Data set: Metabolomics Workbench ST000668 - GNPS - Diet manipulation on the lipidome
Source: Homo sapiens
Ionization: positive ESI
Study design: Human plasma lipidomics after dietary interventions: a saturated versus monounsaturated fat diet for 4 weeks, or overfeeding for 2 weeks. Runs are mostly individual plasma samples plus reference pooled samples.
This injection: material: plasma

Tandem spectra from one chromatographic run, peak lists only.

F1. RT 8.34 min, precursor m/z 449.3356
# > 60 %
59.063	149.023
# 25–60 %
391.284
# 5–25 %
167.034	191.070	209.079	279.160	449.336
# ≤ 5 %
121.028

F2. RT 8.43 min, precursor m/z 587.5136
# > 60 %
529.459
# 25–60 %
147.044	165.054	221.117	259.170	279.097
# 5–25 %
59.063	219.056	237.067	473.399

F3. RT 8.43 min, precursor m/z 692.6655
# > 60 %
529.461
# 25–60 %
59.063	259.170	692.662
# 5–25 %
165.055	219.057	221.117	279.094	279.112	473.403

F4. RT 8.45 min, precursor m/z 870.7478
# > 60 %
852.680
# 5–25 %
184.073	870.748
# ≤ 5 %
529.463	692.664	794.689	812.607

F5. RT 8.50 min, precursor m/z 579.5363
# > 60 %
149.022
# 25–60 %
391.284	429.367	436.336	579.539
# 5–25 %
163.114	165.090	167.033	279.155	436.366

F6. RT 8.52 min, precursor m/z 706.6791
# > 60 %
579.532	630.616	644.589
# 25–60 %
59.062	264.267	706.675
# 5–25 %
631.613	648.625	654.637	694.531

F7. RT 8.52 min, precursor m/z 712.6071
# > 60 %
579.532	630.614	644.591	706.677
# 25–60 %
264.268	648.626
# 5–25 %
612.599	654.638	677.562	712.614

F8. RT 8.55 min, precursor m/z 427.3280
# > 60 %
413.266
# 25–60 %
149.022	391.284
# 5–25 %
167.034	209.081	279.156	301.139
# ≤ 5 %
191.069	411.940	413.315

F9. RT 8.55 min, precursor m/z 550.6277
# > 60 %
550.625
# 25–60 %
413.265
# 5–25 %
149.023	391.283
# ≤ 5 %
167.032	209.079	216.979	279.157	301.142	391.256

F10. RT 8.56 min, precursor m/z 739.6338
# > 60 %
550.627	670.610	739.634
# 25–60 %
59.063	605.547
# 5–25 %
339.290	341.305	413.264	604.599	640.586

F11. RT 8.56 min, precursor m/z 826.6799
# > 60 %
184.073	815.697
# ≤ 5 %
124.999	778.608	797.681	808.704	816.700

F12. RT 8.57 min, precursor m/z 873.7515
# > 60 %
837.679
# 25–60 %
778.605
# 5–25 %
654.611	815.696
# ≤ 5 %
184.072	786.600	838.680	873.745

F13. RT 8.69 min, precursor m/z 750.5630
# > 60 %
618.615	668.652
# 25–60 %
630.618	650.642
# 5–25 %
264.267	282.278	600.607	636.629	648.626	750.557

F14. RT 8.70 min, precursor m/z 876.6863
# > 60 %
852.683	876.681
# 5–25 %
184.073
# ≤ 5 %
618.615	630.617	650.639	668.653	750.556	750.621	793.626

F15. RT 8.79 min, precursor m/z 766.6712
# > 60 %
737.614
# 25–60 %
658.607	766.665
# 5–25 %
88.113
# ≤ 5 %
369.351	370.354	618.618	656.578	723.730	737.739

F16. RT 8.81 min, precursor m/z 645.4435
# > 60 %
149.023	391.283	436.342	645.441
# 25–60 %
383.330
# 5–25 %
167.032	191.069	209.080	279.159
# ≤ 5 %
369.346

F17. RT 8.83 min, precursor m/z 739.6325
# > 60 %
703.559	739.628
# 25–60 %
726.635	727.560
# 5–25 %
59.063	645.443	727.639
# ≤ 5 %
335.221	359.218	726.547

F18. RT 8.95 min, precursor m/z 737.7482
# > 60 %
647.457	737.747
# 25–60 %
88.113
# 5–25 %
607.564	632.633	647.555	650.641
# ≤ 5 %
264.268	341.304	391.283

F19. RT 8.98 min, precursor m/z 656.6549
# > 60 %
632.631
# 25–60 %
264.268	656.648
# 5–25 %
282.277	614.622
# ≤ 5 %
252.268	368.388	439.376	492.403	602.619

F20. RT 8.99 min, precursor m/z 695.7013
# > 60 %
632.631
# 25–60 %
264.267	580.536	656.648	688.597
# 5–25 %
614.617	650.642
# ≤ 5 %
252.268	282.278	695.698

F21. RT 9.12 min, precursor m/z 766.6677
# > 60 %
758.569
# 25–60 %
184.073	647.456
# 5–25 %
722.709
# ≤ 5 %
88.114	369.349	591.401	696.595	722.628	766.671

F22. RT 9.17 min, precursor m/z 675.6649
# > 60 %
640.627
# 5–25 %
360.352	675.660
# ≤ 5 %
369.351	645.562	658.636

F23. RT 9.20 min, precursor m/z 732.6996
# > 60 %
680.618	711.566
# 25–60 %
723.636
# 5–25 %
640.625	732.695
# ≤ 5 %
343.224	369.350	370.352	711.646	723.718

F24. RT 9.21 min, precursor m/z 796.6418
# > 60 %
680.617	711.566
# 25–60 %
723.632	771.628	796.635
# 5–25 %
184.074	573.486	640.626	732.693
# ≤ 5 %
732.550

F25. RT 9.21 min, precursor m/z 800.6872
# > 60 %
680.619	711.564	796.636
# 25–60 %
723.641
# 5–25 %
184.073	573.484	640.627	732.691	771.600	771.643

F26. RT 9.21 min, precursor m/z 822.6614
# > 60 %
680.619	711.568	796.632	822.654
# 25–60 %
599.501	723.634	800.666
# 5–25 %
184.072	573.485	771.624

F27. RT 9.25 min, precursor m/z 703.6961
# > 60 %
703.696
# 25–60 %
687.568
# 5–25 %
369.351	640.625	664.648	671.574
# ≤ 5 %
184.073	319.224	646.645	687.642

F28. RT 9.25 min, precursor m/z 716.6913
# > 60 %
369.351
# 25–60 %
59.063	671.574	703.694	716.691
# 5–25 %
687.569	706.611
# ≤ 5 %
303.232	367.333	703.568

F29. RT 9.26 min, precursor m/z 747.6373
# > 60 %
369.352	703.695	716.692	734.642	747.635
# 25–60 %
59.062	671.573	745.744
# 5–25 %
687.567	745.590

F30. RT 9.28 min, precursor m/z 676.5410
# > 60 %
641.630
# 25–60 %
360.353	361.356
# 5–25 %
639.619	640.629	642.692	643.285	643.482	659.643
# ≤ 5 %
642.915

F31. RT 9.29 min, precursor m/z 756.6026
# > 60 %
369.352	696.591
# 25–60 %
641.630	756.604
# 5–25 %
311.219	370.356	439.376	679.612	683.630	736.647

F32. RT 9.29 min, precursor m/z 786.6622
# > 60 %
184.073	696.591	756.604
# 25–60 %
369.351
# 5–25 %
355.252	575.499	641.629	679.615	683.634	736.645

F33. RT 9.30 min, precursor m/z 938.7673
# > 60 %
786.598	855.743
# 25–60 %
599.501	890.776
# 5–25 %
573.486	577.516	601.517	696.588	756.609	903.746

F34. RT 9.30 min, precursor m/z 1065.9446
# > 60 %
391.285
# 25–60 %
640.629	855.744
# 5–25 %
149.023	675.666	786.600	890.779	903.743	938.779	1065.938

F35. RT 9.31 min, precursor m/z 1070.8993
# > 60 %
391.284	413.267	640.628	680.621	1070.896
# 5–25 %
675.666	786.600	855.744	890.775	1065.942

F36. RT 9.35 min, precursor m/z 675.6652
# > 60 %
640.626
# 25–60 %
360.352
# 5–25 %
642.280	658.639	675.664
# ≤ 5 %
638.580	641.689	641.912	642.070	642.477

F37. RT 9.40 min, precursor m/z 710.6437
# > 60 %
640.628
# 25–60 %
369.352	710.643
# ≤ 5 %
367.336	647.577	692.632

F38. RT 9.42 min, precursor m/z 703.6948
# > 60 %
680.620	687.566
# 5–25 %
319.224	369.349	703.696
# ≤ 5 %
184.072	301.215	640.633

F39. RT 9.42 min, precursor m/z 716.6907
# > 60 %
680.620	687.567
# 25–60 %
703.695
# 5–25 %
59.062	319.223	369.351	703.565	716.689
# ≤ 5 %
184.073	663.468

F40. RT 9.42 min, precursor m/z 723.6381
# > 60 %
680.620	687.568
# 25–60 %
703.697	723.633
# 5–25 %
59.062	703.559	716.686
# ≤ 5 %
184.072	319.225	369.350

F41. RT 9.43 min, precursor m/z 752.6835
# > 60 %
680.616
# 25–60 %
687.567	723.638	745.622	752.685
# 5–25 %
88.112	703.565	703.697	716.688	745.735

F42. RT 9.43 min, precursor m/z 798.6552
# > 60 %
798.660
# 25–60 %
391.283	575.503	680.619	687.567	723.637	752.682
# 5–25 %
525.390	703.698	745.618

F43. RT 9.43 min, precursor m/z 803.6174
# > 60 %
575.502	798.660
# 25–60 %
413.266	680.620	803.615
# 5–25 %
391.285	525.393	687.568	723.640	752.682

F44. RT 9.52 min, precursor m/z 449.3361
# > 60 %
59.063	149.023	413.266
# 25–60 %
391.284
# 5–25 %
167.033	191.070	209.080	279.159	301.142	436.346

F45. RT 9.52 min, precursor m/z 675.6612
# > 60 %
478.390	640.627
# 25–60 %
413.263
# 5–25 %
149.022	360.351	391.284	436.340	492.403	675.661
# ≤ 5 %
167.034

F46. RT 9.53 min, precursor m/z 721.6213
# > 60 %
640.626
# 25–60 %
59.063	413.266	478.388	721.622
# 5–25 %
360.353	391.281	492.407	675.667
# ≤ 5 %
363.176

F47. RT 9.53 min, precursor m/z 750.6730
# > 60 %
640.628	721.621	750.671
# 25–60 %
88.113	413.264	478.388
# 5–25 %
360.349	391.283	492.407	721.480

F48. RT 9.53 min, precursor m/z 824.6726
# > 60 %
758.567
# 25–60 %
184.073	824.668
# 5–25 %
601.517	640.621	721.625	750.674
# ≤ 5 %
478.393	527.407	750.558

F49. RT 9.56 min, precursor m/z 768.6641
# > 60 %
369.351
# 25–60 %
768.660
# 5–25 %
151.074	184.073	191.105	271.227	639.568	656.594	751.636
# ≤ 5 %
439.375

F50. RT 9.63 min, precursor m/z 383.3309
# > 60 %
383.330
# 25–60 %
149.021
# 5–25 %
55.055	131.083	155.081
# ≤ 5 %
58.076	161.097

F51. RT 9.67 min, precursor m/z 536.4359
# > 60 %
149.023
# 5–25 %
167.033	279.158	391.283	536.436
# ≤ 5 %
119.084	133.101	191.068	209.081	444.370

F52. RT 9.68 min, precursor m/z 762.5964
# > 60 %
369.350
# 25–60 %
536.434	762.597
# 5–25 %
149.023	184.072	279.158	297.241	391.283	665.589	682.608

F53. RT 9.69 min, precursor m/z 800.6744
# > 60 %
790.687	795.643	800.672
# 25–60 %
577.517
# 5–25 %
493.424	501.392	517.422	527.406	575.501	762.591

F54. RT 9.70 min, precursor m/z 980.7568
# > 60 %
921.691
# 25–60 %
897.689	916.735	921.756	963.724
# 5–25 %
291.231	597.484	980.749
# ≤ 5 %
655.489	922.000

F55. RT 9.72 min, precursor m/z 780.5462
# > 60 %
780.548
# 25–60 %
752.680
# 5–25 %
597.480	721.475	745.616	745.642	752.564
# ≤ 5 %
146.981	184.073	575.499

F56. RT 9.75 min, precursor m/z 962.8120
# > 60 %
933.761
# 25–60 %
920.760	962.812
# ≤ 5 %
88.113	603.533	651.533	826.684	848.676	885.796	933.635

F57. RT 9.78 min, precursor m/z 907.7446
# > 60 %
847.676
# 25–60 %
857.724	907.743
# ≤ 5 %
59.063	184.073	599.499	842.725	857.638

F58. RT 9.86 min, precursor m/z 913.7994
# > 60 %
601.518	899.708
# 25–60 %
909.763
# 5–25 %
602.520	603.532	895.736	896.742
# ≤ 5 %
599.505	604.533	613.485

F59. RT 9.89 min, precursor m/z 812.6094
# > 60 %
792.705
# 25–60 %
495.440	519.439	547.470	575.502
# 5–25 %
493.422	521.457	577.517	812.613
# ≤ 5 %
549.488

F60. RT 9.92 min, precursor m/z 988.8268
# > 60 %
964.829
# 5–25 %
922.781	938.803	988.830
# ≤ 5 %
88.113	892.739	964.655	964.730

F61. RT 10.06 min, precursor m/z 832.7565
# > 60 %
535.471	806.720
# 25–60 %
533.454	547.470	561.487	573.486	575.499	587.501	806.565
# 5–25 %
559.471

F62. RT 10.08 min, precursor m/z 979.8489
# > 60 %
599.501
# 25–60 %
597.485	601.515
# 5–25 %
879.738	979.843
# ≤ 5 %
261.222	263.237	337.272	861.728	896.766

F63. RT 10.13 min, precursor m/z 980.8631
# > 60 %
966.845
# 25–60 %
980.858
# 5–25 %
102.128
# ≤ 5 %
937.796	954.757	954.845	963.724	966.671

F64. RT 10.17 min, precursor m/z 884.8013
# > 60 %
587.502
# 25–60 %
589.517	599.502	867.742
# 5–25 %
547.470	549.486	575.502	585.486	597.485	601.517

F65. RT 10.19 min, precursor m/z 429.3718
# > 60 %
429.368
# 25–60 %
165.090
# 5–25 %
57.072	139.077	149.095	205.148	219.136
# ≤ 5 %
191.104

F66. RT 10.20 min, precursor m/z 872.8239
# > 60 %
575.499	599.499	855.737
# 25–60 %
573.484	601.515
# 5–25 %
263.237	577.514	820.734	837.729	869.970

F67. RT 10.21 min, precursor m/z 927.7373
# > 60 %
927.737
# 25–60 %
601.517
# 5–25 %
575.501	623.500	625.517	649.516	905.751	922.782
# ≤ 5 %
339.289	599.500

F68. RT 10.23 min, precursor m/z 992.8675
# > 60 %
956.861
# 25–60 %
946.783	992.861
# 5–25 %
88.113	939.762	943.851	951.737	951.812
# ≤ 5 %
601.518	625.516

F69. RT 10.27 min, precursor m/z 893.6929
# > 60 %
893.696
# 25–60 %
851.706
# 5–25 %
870.750
# ≤ 5 %
573.485	575.500	597.486	782.565	846.668	853.724	869.695

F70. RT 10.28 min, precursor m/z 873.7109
# > 60 %
575.500	576.502	599.500	600.503	856.742
# 25–60 %
573.486	574.489	577.516	578.519	602.519

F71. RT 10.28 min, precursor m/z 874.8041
# > 60 %
575.497	576.504	577.508	600.505	601.509	857.746
# 25–60 %
574.489
# 5–25 %
578.520	579.523	599.502

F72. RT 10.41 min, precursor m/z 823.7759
# > 60 %
523.470	549.486	550.489
# 25–60 %
524.473	577.516	578.521
# 5–25 %
551.500	552.503
# ≤ 5 %
521.455	522.459

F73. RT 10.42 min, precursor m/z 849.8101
# > 60 %
575.500	576.503
# 25–60 %
550.489	551.501	552.504
# 5–25 %
549.486	577.516	578.519	603.532	604.536

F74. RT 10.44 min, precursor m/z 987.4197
# > 60 %
987.420
# 25–60 %
886.781
# 5–25 %
88.113	587.501	589.516	599.500	601.515
# ≤ 5 %
591.530	868.841	869.753

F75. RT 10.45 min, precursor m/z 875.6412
# > 60 %
575.500	576.503	577.514	578.518	601.515	602.519
# 25–60 %
858.759
# 5–25 %
263.237	603.534	604.533

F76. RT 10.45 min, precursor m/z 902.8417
# > 60 %
602.520	603.524
# 25–60 %
601.517	604.536	605.539
# 5–25 %
575.501	576.505	577.516	578.520	885.780

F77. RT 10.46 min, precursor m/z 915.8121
# > 60 %
611.878	612.885
# 25–60 %
602.521	603.525	613.891	902.805	915.812
# 5–25 %
604.535	605.540	610.871

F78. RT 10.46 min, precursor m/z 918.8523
# > 60 %
613.891	614.895
# 5–25 %
611.879	612.886	916.341	918.848
# ≤ 5 %
610.873	615.899	915.330	915.811

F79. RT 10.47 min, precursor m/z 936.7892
# > 60 %
924.800
# 25–60 %
603.534
# 5–25 %
577.518	623.503	625.517	627.535	651.533	907.772	918.861	936.803

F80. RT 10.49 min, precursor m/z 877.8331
# > 60 %
577.511	578.518	603.526	604.529
# 25–60 %
576.506	579.525	580.528	602.522
# 5–25 %
369.350	860.769

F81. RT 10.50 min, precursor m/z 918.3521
# > 60 %
613.890	918.349
# 5–25 %
612.886	614.899	879.740	912.314
# ≤ 5 %
608.861	611.884	912.800	915.409

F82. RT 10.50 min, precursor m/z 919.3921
# > 60 %
613.890	614.894
# 5–25 %
612.886
# ≤ 5 %
615.899

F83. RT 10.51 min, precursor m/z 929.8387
# > 60 %
929.828
# 25–60 %
613.891	614.895	919.355
# ≤ 5 %
612.884	615.896	630.544	894.858	912.797	912.872

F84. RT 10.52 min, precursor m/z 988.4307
# > 60 %
958.878	988.430
# 5–25 %
88.113	929.749	929.830	959.379
# ≤ 5 %
614.895	906.763	919.356

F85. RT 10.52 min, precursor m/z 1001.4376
# > 60 %
988.428
# 25–60 %
958.877	1001.435
# 5–25 %
102.128	929.750	929.830
# ≤ 5 %
906.750	959.376	988.827

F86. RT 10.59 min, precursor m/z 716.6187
# > 60 %
369.351
# 25–60 %
370.354	716.622
# 5–25 %
371.357	690.616
# ≤ 5 %
147.116	161.132	243.210	259.241	287.273

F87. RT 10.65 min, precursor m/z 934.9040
# > 60 %
920.854
# 5–25 %
102.128	577.517	603.531	920.773
# ≤ 5 %
614.889	629.912	630.922	920.354	921.290

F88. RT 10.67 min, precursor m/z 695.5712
# > 60 %
369.350	695.571
# 25–60 %
673.587
# 5–25 %
580.538	666.616
# ≤ 5 %
243.210	257.225	287.273	327.229	385.311

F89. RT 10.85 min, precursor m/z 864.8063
# > 60 %
579.532	852.797
# 25–60 %
551.500	864.797
# 5–25 %
565.515	577.517	591.534
# ≤ 5 %
563.503	692.625	852.680

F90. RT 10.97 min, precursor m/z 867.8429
# > 60 %
579.533	580.536
# ≤ 5 %
253.253	578.681	582.111	865.034

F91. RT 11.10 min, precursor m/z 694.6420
# > 60 %
579.533
# 25–60 %
369.351	397.381	694.647
# ≤ 5 %
135.118	147.117	161.132	243.210	257.226	407.254

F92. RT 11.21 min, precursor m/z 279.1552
# > 60 %
149.023	195.017
# 25–60 %
177.043	195.053	219.054
# 5–25 %
88.113	98.976	177.006	219.088	237.064

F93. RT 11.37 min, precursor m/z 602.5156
# > 60 %
88.113	602.514
# 5–25 %
212.114	441.320
# ≤ 5 %
438.857	455.359	483.360	483.374	525.076	543.231

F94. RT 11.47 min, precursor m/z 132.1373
# > 60 %
132.137
# 25–60 %
86.097
# 5–25 %
58.069
# ≤ 5 %
72.083	90.095	90.102	114.132

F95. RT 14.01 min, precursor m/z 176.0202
# > 60 %
118.086
# 5–25 %
58.066	159.066	176.023
# ≤ 5 %
67.054	118.120	141.091

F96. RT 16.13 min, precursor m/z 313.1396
# > 60 %
149.023
# 5–25 %
62.983	91.054	144.984	191.068	205.085	209.080	226.987	296.194	313.142

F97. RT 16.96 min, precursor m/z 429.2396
# > 60 %
429.237
# 5–25 %
165.090	383.331
# ≤ 5 %
59.062	88.111	102.129	151.151	371.158	371.184	384.328
